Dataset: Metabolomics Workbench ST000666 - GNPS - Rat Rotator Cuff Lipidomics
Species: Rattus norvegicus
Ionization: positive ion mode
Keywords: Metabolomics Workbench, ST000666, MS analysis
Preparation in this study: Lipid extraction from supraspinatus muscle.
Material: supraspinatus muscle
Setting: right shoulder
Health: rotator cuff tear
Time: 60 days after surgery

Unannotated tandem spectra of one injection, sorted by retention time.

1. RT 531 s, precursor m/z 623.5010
203.1781 : 16
277.2176 : 14
337.2747 : 83
409.3328 : 71
547.4717 : 60
577.5175 : 629
613.4814 : 361
613.5666 : 118
623.5032 : 1000

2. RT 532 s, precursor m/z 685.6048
337.2728 : 71
339.2924 : 146
341.3059 : 74
367.3211 : 87
369.3367 : 228
383.3159 : 79
384.3180 : 83
385.3230 : 76
386.3259 : 52
410.3332 : 88
411.3360 : 89
412.3383 : 88
577.5160 : 301
579.5295 : 100
580.5313 : 186
613.4860 : 213
613.5744 : 55
623.5024 : 953
633.5811 : 1000
668.5298 : 35
668.6124 : 289
685.6085 : 555

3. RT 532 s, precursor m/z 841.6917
184.0739 : 230
277.2200 : 29
313.2517 : 31
411.3472 : 161
437.3638 : 118
457.3312 : 111
485.3632 : 53
547.4724 : 60
549.4885 : 37
561.4526 : 71
575.5046 : 44
585.4513 : 80
587.4695 : 30
603.5366 : 34
613.4850 : 75
625.5186 : 76
653.5505 : 104
741.6039 : 99
758.5885 : 633
758.6245 : 826
783.5730 : 45
841.6923 : 1000

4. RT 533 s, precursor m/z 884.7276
277.2168 : 37
563.4677 : 19
571.4700 : 37
573.4861 : 91
575.5029 : 32
576.5070 : 16
585.4489 : 43
587.4661 : 101
589.4816 : 42
597.4877 : 15
599.5013 : 24
601.5142 : 24
611.4639 : 41
613.4807 : 110
615.5009 : 20
628.4622 : 28
758.5707 : 95
758.6263 : 62
841.6929 : 183
849.6975 : 35
867.7051 : 313
884.7180 : 1000

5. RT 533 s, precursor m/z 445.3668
57.0761 : 40
137.0603 : 130
139.0753 : 358
149.1317 : 57
161.0938 : 68
163.1467 : 55
165.0548 : 37
165.0901 : 87
175.1114 : 47
189.0905 : 29
189.1312 : 29
191.1863 : 40
217.1297 : 32
221.1209 : 77
233.2240 : 33
289.2873 : 232
307.2983 : 111
399.3624 : 29
417.3781 : 44
427.3586 : 262
428.3686 : 44
445.3677 : 1000

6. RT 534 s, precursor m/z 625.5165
264.2686 : 195
599.5025 : 1000
614.4855 : 354
614.6204 : 167
625.5160 : 747

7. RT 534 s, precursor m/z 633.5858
252.2684 : 102
253.2726 : 36
264.2691 : 1000
265.2718 : 405
282.2793 : 145
283.2828 : 65
293.2112 : 24
368.3894 : 30
602.6176 : 27
603.6254 : 41
614.6215 : 85
615.6253 : 195

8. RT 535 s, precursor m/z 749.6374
59.0641 : 193
184.0740 : 14
287.2372 : 12
411.3466 : 67
431.3133 : 24
603.5349 : 11
625.5074 : 11
627.5313 : 20
672.6207 : 17
713.5665 : 473
732.6130 : 234
747.2795 : 13
749.6367 : 1000

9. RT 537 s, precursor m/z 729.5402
147.1160 : 23
235.0533 : 27
291.1160 : 68
347.1779 : 107
385.2314 : 30
441.2927 : 164
591.3930 : 66
647.4590 : 1000
729.5463 : 67

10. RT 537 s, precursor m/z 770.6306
263.2385 : 55
293.2827 : 45
379.2842 : 37
407.3145 : 727
409.3324 : 153
425.3617 : 134
435.3480 : 503
437.3625 : 946
439.3773 : 64
461.3633 : 85
463.3757 : 57
469.3319 : 37
471.3464 : 95
547.4689 : 31
573.4847 : 164
601.5161 : 591
603.5322 : 113
629.5490 : 1000
651.5341 : 41
717.5983 : 112
734.6298 : 844
770.6276 : 802

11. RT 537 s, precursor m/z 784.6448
184.0726 : 111
407.3168 : 57
425.3632 : 63
435.3482 : 48
437.3614 : 104
463.3782 : 98
465.3893 : 32
471.3459 : 46
487.3757 : 47
573.4833 : 19
597.4839 : 39
599.5012 : 40
601.5168 : 78
603.5348 : 45
623.4995 : 26
629.5463 : 131
651.5287 : 22
717.6008 : 20
734.6271 : 128
767.6148 : 53
770.6269 : 258
784.6364 : 1000

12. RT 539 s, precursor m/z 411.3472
217.0176 : 1000
407.3151 : 238
411.3448 : 144
